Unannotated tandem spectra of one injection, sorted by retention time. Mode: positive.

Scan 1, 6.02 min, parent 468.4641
dominant [> 60 %]: [368.355]
major [25–60 %]: [311.298]
minor [5–25 %]: [85.066; 102.098; 172.118; 187.027; 200.006; 313.283; 328.324; 369.354; 370.362; 394.377]

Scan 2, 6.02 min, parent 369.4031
dominant [> 60 %]: [324.326]
minor [5–25 %]: [85.102; 211.164; 221.238; 255.124; 324.880; 325.327; 357.104]

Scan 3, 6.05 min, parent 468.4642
dominant [> 60 %]: [368.353]
major [25–60 %]: [311.299]
minor [5–25 %]: [85.066; 102.094; 123.129; 210.137; 212.184; 277.173; 286.169; 312.294; 326.313; 328.324; 355.132; 366.329; 369.359; 370.354; 412.365; 413.401]

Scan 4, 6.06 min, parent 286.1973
dominant [> 60 %]: [186.056]
major [25–60 %]: [175.068]
minor [5–25 %]: [118.065; 147.067; 161.079; 171.066; 174.055; 176.066; 181.104; 187.050; 189.064; 200.088; 201.071; 212.110; 215.090; 246.984]

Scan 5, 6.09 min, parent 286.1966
dominant [> 60 %]: [186.056]
major [25–60 %]: [175.067]
minor [5–25 %]: [130.063; 146.064; 147.071; 158.060; 161.055; 176.079; 181.070; 185.971; 187.060; 188.077; 189.084; 200.073; 201.080; 202.085; 216.101; 226.133]

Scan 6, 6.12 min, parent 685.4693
dominant [> 60 %]: [195.088; 405.161; 555.372]
major [25–60 %]: [233.227; 246.223; 265.156; 339.277; 348.806; 353.272; 383.157; 464.319; 485.345; 497.269]

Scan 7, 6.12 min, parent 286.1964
dominant [> 60 %]: [175.062; 186.056; 187.053]
major [25–60 %]: [188.075]
minor [5–25 %]: [117.060; 139.112; 146.068; 174.055; 189.072; 190.082; 198.091; 202.088; 203.092; 215.090; 240.170; 241.149; 271.053; 284.275]

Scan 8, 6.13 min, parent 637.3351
dominant [> 60 %]: [337.025; 581.244]
major [25–60 %]: [393.083; 525.183]
minor [5–25 %]: [147.120; 174.097; 233.033; 239.050; 295.101; 303.004; 313.297; 315.150; 338.039; 355.023; 469.111; 581.584; 582.244; 583.222]

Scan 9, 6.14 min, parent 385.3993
dominant [> 60 %]: [324.329]
minor [5–25 %]: [101.062; 191.005; 314.211; 325.335; 382.347]

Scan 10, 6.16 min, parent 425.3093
dominant [> 60 %]: [385.257]
major [25–60 %]: [163.906; 213.122; 238.130; 242.060; 244.755; 267.966; 289.010; 290.998; 300.004; 308.028; 308.241; 335.998; 383.233]
minor [5–25 %]: [307.028; 422.378]

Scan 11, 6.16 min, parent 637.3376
dominant [> 60 %]: [337.024; 393.085; 581.244]
major [25–60 %]: [147.119; 525.178; 582.248]
minor [5–25 %]: [172.101; 175.015; 227.047; 239.051; 241.060; 260.157; 286.169; 394.088; 431.280; 445.277; 450.091; 469.120]

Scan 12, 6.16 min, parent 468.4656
dominant [> 60 %]: [368.354]
major [25–60 %]: [311.290]
minor [5–25 %]: [81.070; 102.095; 128.108; 161.095; 243.172; 282.162; 312.294; 328.319; 354.351; 369.357; 428.227]
trace [≤ 5 %]: [211.099; 448.389]

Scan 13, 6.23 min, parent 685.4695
dominant [> 60 %]: [322.171; 377.193; 440.208; 442.203; 650.925]
major [25–60 %]: [314.257; 327.074; 364.174; 547.470; 552.343; 660.325]

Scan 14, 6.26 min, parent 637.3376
dominant [> 60 %]: [581.247]
major [25–60 %]: [337.027; 393.090; 525.178; 582.248]
minor [5–25 %]: [83.051; 147.121; 189.166; 257.072; 394.092; 469.121; 526.180]
trace [≤ 5 %]: [151.017; 227.046; 338.020; 413.044]

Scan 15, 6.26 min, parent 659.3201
dominant [> 60 %]: [495.271]
major [25–60 %]: [181.165; 289.013; 349.712; 383.143; 391.155; 439.192]
minor [5–25 %]: [233.072; 305.105; 319.978; 351.251; 383.246; 392.169; 496.290; 526.206; 583.263; 586.346; 607.398]

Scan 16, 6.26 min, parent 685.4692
dominant [> 60 %]: [293.003; 306.264; 337.004; 354.820; 355.108; 497.283; 608.404]
major [25–60 %]: [286.170; 311.169; 554.323; 637.305; 683.289]

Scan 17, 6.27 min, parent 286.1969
dominant [> 60 %]: [186.060]
major [25–60 %]: [175.065]
minor [5–25 %]: [162.058; 176.062; 184.059; 188.067; 200.070; 201.078; 204.803; 214.092; 237.108; 272.207; 284.297]

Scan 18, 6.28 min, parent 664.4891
dominant [> 60 %]: [495.269]
major [25–60 %]: [383.134; 439.211; 496.265; 551.330; 552.334; 607.377]
minor [5–25 %]: [252.059; 307.109; 384.151; 440.206; 441.202; 608.400; 609.393; 660.277; 662.347]
trace [≤ 5 %]: [235.189; 358.178]

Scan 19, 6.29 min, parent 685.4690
dominant [> 60 %]: [168.012; 185.080; 358.310; 367.147; 376.983; 383.296; 396.358; 439.192; 440.208; 497.275; 506.279; 552.328; 578.500; 602.287]
major [25–60 %]: [441.225; 681.882; 683.410]

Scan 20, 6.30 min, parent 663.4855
dominant [> 60 %]: [439.200; 495.264; 551.329]
major [25–60 %]: [383.139; 496.271; 552.332; 607.388]
minor [5–25 %]: [147.118; 251.038; 286.191; 318.202; 327.092; 385.166; 440.206; 497.258; 554.334; 608.391; 660.296]

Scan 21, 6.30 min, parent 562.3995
dominant [> 60 %]: [102.071; 163.154; 173.081; 177.121; 181.152; 559.426]
major [25–60 %]: [123.115; 144.080; 159.071; 164.151; 199.165; 200.169; 227.213; 394.204; 397.336; 443.316; 475.887; 560.145]

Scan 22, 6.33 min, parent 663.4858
dominant [> 60 %]: [495.269; 551.329]
major [25–60 %]: [383.144; 439.204; 496.271; 607.392]
minor [5–25 %]: [307.112; 327.074; 328.083; 384.143; 440.203; 552.327; 553.342; 608.396]
trace [≤ 5 %]: [202.103; 441.212; 497.268]

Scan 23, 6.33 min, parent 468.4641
dominant [> 60 %]: [368.353]
major [25–60 %]: [311.297; 369.361]
minor [5–25 %]: [102.097; 172.127; 242.091; 257.256; 312.298; 328.323; 355.361; 429.271; 466.314]
trace [≤ 5 %]: [85.067; 307.235; 329.327; 370.371; 408.235]

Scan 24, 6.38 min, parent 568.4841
dominant [> 60 %]: [368.355]
minor [5–25 %]: [81.065; 102.095; 123.115; 191.182; 205.032; 262.042; 273.114; 294.054; 311.298; 312.301; 313.298; 328.318; 369.351; 370.346; 394.368; 529.310]
trace [≤ 5 %]: [314.246]

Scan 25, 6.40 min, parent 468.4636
dominant [> 60 %]: [368.354]
major [25–60 %]: [311.296]
minor [5–25 %]: [85.067; 175.158; 274.749; 304.304; 312.292; 328.324; 369.362; 370.367; 394.368; 412.371; 413.389]
trace [≤ 5 %]: [273.156; 302.239; 341.242; 435.301; 465.323]

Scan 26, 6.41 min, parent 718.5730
dominant [> 60 %]: [577.523]
major [25–60 %]: [578.522]
minor [5–25 %]: [85.108; 111.124; 126.139; 165.166; 239.243; 247.245; 282.281; 308.324; 310.259; 313.271; 334.319; 438.378; 458.365; 661.440; 663.458; 715.498]

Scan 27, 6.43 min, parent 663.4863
dominant [> 60 %]: [495.266]
major [25–60 %]: [383.139; 439.205; 496.274; 551.329]
minor [5–25 %]: [327.080; 384.142; 440.204; 552.329; 553.334; 607.389; 608.401]

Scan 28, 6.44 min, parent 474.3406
dominant [> 60 %]: [362.189]
major [25–60 %]: [250.067]
minor [5–25 %]: [80.950; 143.095; 147.118; 161.103; 176.113; 192.047; 193.099; 306.134; 308.107; 361.199; 363.193; 370.894; 377.378; 418.245; 419.227; 472.380]

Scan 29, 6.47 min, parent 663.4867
dominant [> 60 %]: [495.265; 551.326]
major [25–60 %]: [383.138; 439.199; 496.269; 552.328; 607.393]
minor [5–25 %]: [327.079; 440.210; 553.341; 608.389]
trace [≤ 5 %]: [363.169; 384.153; 497.275]

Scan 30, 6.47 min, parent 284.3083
dominant [> 60 %]: [186.060; 226.097]
major [25–60 %]: [174.055; 175.057; 198.091; 201.062; 282.160]
minor [5–25 %]: [74.061; 81.076; 93.064; 107.050; 120.058; 147.087; 153.123; 180.076; 188.075; 208.063; 227.094]

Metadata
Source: Pseudomonas aeruginosa
Acquired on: microTOF LC
Study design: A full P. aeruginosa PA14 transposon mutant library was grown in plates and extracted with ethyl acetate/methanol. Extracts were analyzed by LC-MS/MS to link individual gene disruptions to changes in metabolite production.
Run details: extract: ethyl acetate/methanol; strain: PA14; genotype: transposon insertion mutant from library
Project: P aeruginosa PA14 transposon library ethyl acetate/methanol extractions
